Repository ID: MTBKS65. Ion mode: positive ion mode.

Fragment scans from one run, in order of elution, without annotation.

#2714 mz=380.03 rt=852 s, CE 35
data = [
    (311.94,100)
]

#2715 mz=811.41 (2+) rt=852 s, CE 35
data = [
    (308.27,3),
    (439.29,3),
    (456.25,3),
    (666.14,14),
    (667.03,4),
    (671.72,3),
    (680.08,66),
    (680.99,13),
    (722.74,16),
    (723.69,4),
    (727.85,7),
    (736.35,52),
    (737.03,100),
    (738.05,2),
    (788.16,18),
    (789.00,6),
    (793.15,5),
    (793.90,5),
    (801.73,5),
    (802.49,3),
    (994.56,5),
    (995.49,3),
    (1065.52,8),
    (1066.45,7),
    (1164.56,21),
    (1165.59,15),
    (1166.66,6),
    (1221.56,6),
    (1222.59,7),
    (1359.78,2)
]

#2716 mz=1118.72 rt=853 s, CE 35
data = [
    (625.39,94),
    (672.45,27),
    (754.71,57),
    (885.64,17),
    (986.05,66),
    (986.69,100),
    (1100.47,76)
]

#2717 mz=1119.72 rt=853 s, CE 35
data = [
    (328.04,3),
    (343.47,7),
    (382.16,21),
    (626.14,11),
    (644.23,26),
    (712.12,34),
    (776.09,32),
    (789.37,22),
    (851.35,19),
    (969.43,7),
    (973.29,17),
    (987.26,100),
    (1075.55,8)
]

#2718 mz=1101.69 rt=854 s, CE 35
data = [
    (339.28,4),
    (372.18,3),
    (391.23,2),
    (485.39,16),
    (486.19,7),
    (504.32,4),
    (514.24,3),
    (536.29,2),
    (598.26,3),
    (607.23,12),
    (619.54,3),
    (632.11,3),
    (647.34,32),
    (665.31,100),
    (745.32,4),
    (857.30,2),
    (891.44,9),
    (892.36,7),
    (970.44,4),
    (988.56,5),
    (1043.51,18),
    (1073.30,2),
    (1083.54,32)
]

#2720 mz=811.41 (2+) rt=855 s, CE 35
data = [
    (308.08,2),
    (439.16,2),
    (555.27,3),
    (666.23,17),
    (667.12,3),
    (672.07,3),
    (680.16,52),
    (681.08,17),
    (722.85,9),
    (723.47,4),
    (728.15,8),
    (736.72,100),
    (737.46,31),
    (788.48,30),
    (789.35,3),
    (793.65,11),
    (802.11,5),
    (994.15,2),
    (994.79,3),
    (995.59,3),
    (1065.51,4),
    (1066.51,9),
    (1164.51,11),
    (1165.59,15),
    (1166.63,7),
    (1221.79,4),
    (1222.65,8),
    (1223.54,3)
]

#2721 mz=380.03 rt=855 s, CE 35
data = [
    (311.89,100)
]

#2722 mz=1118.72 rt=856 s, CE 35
data = [
    (344.21,56),
    (364.60,8),
    (429.36,14),
    (501.31,12),
    (540.11,13),
    (625.25,6),
    (713.38,37),
    (739.20,4),
    (772.55,24),
    (885.93,4),
    (904.66,5),
    (962.91,14),
    (986.49,100),
    (1017.63,41),
    (1020.36,22),
    (1082.29,42)
]

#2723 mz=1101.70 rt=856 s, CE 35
data = [
    (339.22,7),
    (357.16,2),
    (372.19,3),
    (485.27,21),
    (486.25,7),
    (504.27,4),
    (536.28,3),
    (607.32,10),
    (619.32,2),
    (632.40,2),
    (637.30,2),
    (647.32,28),
    (665.22,100),
    (745.23,2),
    (834.45,3),
    (891.37,7),
    (892.38,8),
    (970.42,5),
    (988.49,3),
    (1043.46,19),
    (1083.63,32)
]

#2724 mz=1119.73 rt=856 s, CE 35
data = [
    (611.50,42),
    (660.33,16),
    (711.15,33),
    (824.19,52),
    (910.44,78),
    (933.71,25),
    (969.63,100),
    (1021.53,51),
    (1091.95,100)
]

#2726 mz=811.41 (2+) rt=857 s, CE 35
data = [
    (308.19,2),
    (665.79,3),
    (666.50,8),
    (680.16,49),
    (681.03,8),
    (722.34,4),
    (723.10,12),
    (727.77,4),
    (728.62,5),
    (736.67,100),
    (737.45,29),
    (788.24,16),
    (788.90,5),
    (793.14,6),
    (794.03,6),
    (801.71,5),
    (802.56,3),
    (994.44,5),
    (995.48,3),
    (1065.48,5),
    (1066.48,5),
    (1164.53,12),
    (1165.54,13),
    (1166.62,4),
    (1221.51,4),
    (1222.63,7)
]

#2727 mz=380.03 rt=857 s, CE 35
data = [
    (311.95,100)
]

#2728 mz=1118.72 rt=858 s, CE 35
data = [
    (558.06,25),
    (607.55,87),
    (629.91,21),
    (643.40,36),
    (728.51,50),
    (739.20,32),
    (772.43,50),
    (908.25,46),
    (986.19,100),
    (1091.20,19)
]

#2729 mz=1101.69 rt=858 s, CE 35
data = [
    (339.22,7),
    (372.18,4),
    (391.08,3),
    (485.30,20),
    (486.24,7),
    (504.21,4),
    (536.05,3),
    (607.21,9),
    (632.21,2),
    (647.27,31),
    (665.24,100),
    (745.38,4),
    (834.38,3),
    (891.61,6),
    (892.51,3),
    (970.50,5),
    (988.47,5),
    (1043.49,14),
    (1073.22,3),
    (1083.51,25)
]

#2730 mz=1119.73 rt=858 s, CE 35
data = [
    (582.36,62),
    (644.29,46),
    (656.31,26),
    (675.93,100),
    (742.11,26),
    (758.45,47),
    (969.32,96),
    (1013.83,79),
    (1055.63,63),
    (1075.89,77)
]

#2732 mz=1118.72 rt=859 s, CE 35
data = [
    (344.08,58),
    (643.30,30),
    (731.42,17),
    (775.44,27),
    (886.48,24),
    (986.40,100),
    (1064.51,43),
    (1100.61,20)
]

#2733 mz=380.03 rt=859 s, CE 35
data = [
    (311.94,100)
]

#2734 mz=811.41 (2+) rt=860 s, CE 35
data = [
    (308.31,3),
    (665.88,7),
    (666.57,7),
    (680.08,44),
    (680.95,8),
    (722.64,13),
    (723.48,3),
    (727.88,6),
    (736.62,100),
    (737.52,13),
    (788.12,17),
    (789.02,3),
    (792.78,3),
    (793.62,7),
    (801.75,6),
    (994.41,4),
    (1065.51,7),
    (1066.52,4),
    (1164.57,15),
    (1165.59,9),
    (1166.61,3),
    (1221.61,6),
    (1222.63,5)
]

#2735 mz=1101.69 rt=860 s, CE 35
data = [
    (339.20,5),
    (485.33,17),
    (486.29,6),
    (504.25,6),
    (536.36,2),
    (598.26,3),
    (607.38,7),
    (619.35,4),
    (632.38,4),
    (637.44,2),
    (647.29,26),
    (665.23,100),
    (730.35,2),
    (745.30,5),
    (891.45,4),
    (892.46,5),
    (970.41,6),
    (988.65,3),
    (1043.40,24),
    (1073.60,3),
    (1083.54,30)
]

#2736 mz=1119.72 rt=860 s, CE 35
data = [
    (1061.12,71),
    (1075.68,100)
]

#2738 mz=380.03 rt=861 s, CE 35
data = [
    (311.97,100)
]

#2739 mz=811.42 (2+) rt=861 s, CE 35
data = [
    (308.24,2),
    (456.19,2),
    (666.28,15),
    (667.08,3),
    (680.22,51),
    (681.00,16),
    (722.31,3),
    (723.02,13),
    (727.66,6),
    (736.73,100),
    (737.49,31),
    (788.29,19),
    (788.90,7),
    (793.56,8),
    (794.39,5),
    (801.92,2),
    (994.46,4),
    (995.43,4),
    (1065.49,6),
    (1066.50,7),
    (1067.46,3),
    (1164.53,11),
    (1165.54,20),
    (1166.65,6),
    (1221.66,4),
    (1222.61,6),
    (1223.60,2),
    (1359.63,2)
]

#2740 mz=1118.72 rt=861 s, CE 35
data = [
    (558.64,53),
    (600.66,52),
    (674.54,80),
    (802.65,75),
    (985.75,100)
]

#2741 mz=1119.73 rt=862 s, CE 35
data = [
    (345.37,100),
    (499.04,8),
    (521.42,9),
    (776.72,39),
    (1011.37,10),
    (1054.02,53)
]

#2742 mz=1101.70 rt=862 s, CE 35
data = [
    (339.25,6),
    (357.14,2),
    (391.28,4),
    (485.28,19),
    (486.25,8),
    (504.09,5),
    (598.38,3),
    (607.39,9),
    (632.37,3),
    (637.24,2),
    (647.25,35),
    (665.27,100),
    (745.38,4),
    (834.37,3),
    (873.60,2),
    (875.51,2),
    (891.42,6),
    (892.47,9),
    (970.54,5),
    (988.55,4),
    (1043.41,20),
    (1073.43,3),
    (1083.58,35)
]

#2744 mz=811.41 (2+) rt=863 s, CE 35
data = [
    (308.27,4),
    (421.32,3),
    (456.19,2),
    (665.80,5),
    (666.57,13),
    (680.18,53),
    (680.91,12),
    (722.37,4),
    (723.07,13),
    (727.72,5),
    (728.50,3),
    (736.66,100),
    (737.45,23),
    (788.25,18),
    (789.00,6),
    (793.19,5),
    (793.80,6),
    (801.80,5),
    (994.42,5),
    (995.46,3),
    (1065.41,5),
    (1066.45,6),
    (1164.57,12),
    (1165.58,13),
    (1166.65,5),
    (1221.57,4),
    (1222.66,6),
    (1223.63,3)
]

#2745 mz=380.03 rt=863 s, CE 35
data = [
    (311.91,100)
]

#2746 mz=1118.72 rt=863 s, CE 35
data = [
    (418.86,74),
    (542.30,93),
    (956.14,100),
    (1064.35,60)
]

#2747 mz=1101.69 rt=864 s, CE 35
data = [
    (339.28,5),
    (485.30,19),
    (486.34,6),
    (504.25,5),
    (514.27,3),
    (536.44,2),
    (598.42,3),
    (607.23,10),
    (632.36,4),
    (637.38,3),
    (647.36,28),
    (665.33,100),
    (834.49,3),
    (891.39,9),
    (892.42,9),
    (970.59,7),
    (988.35,3),
    (1043.45,20),
    (1083.54,33)
]

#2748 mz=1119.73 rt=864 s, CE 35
data = [
    (767.56,23),
    (929.62,66),
    (1030.01,23),
    (1075.42,53),
    (1091.82,100),
    (1104.63,83)
]
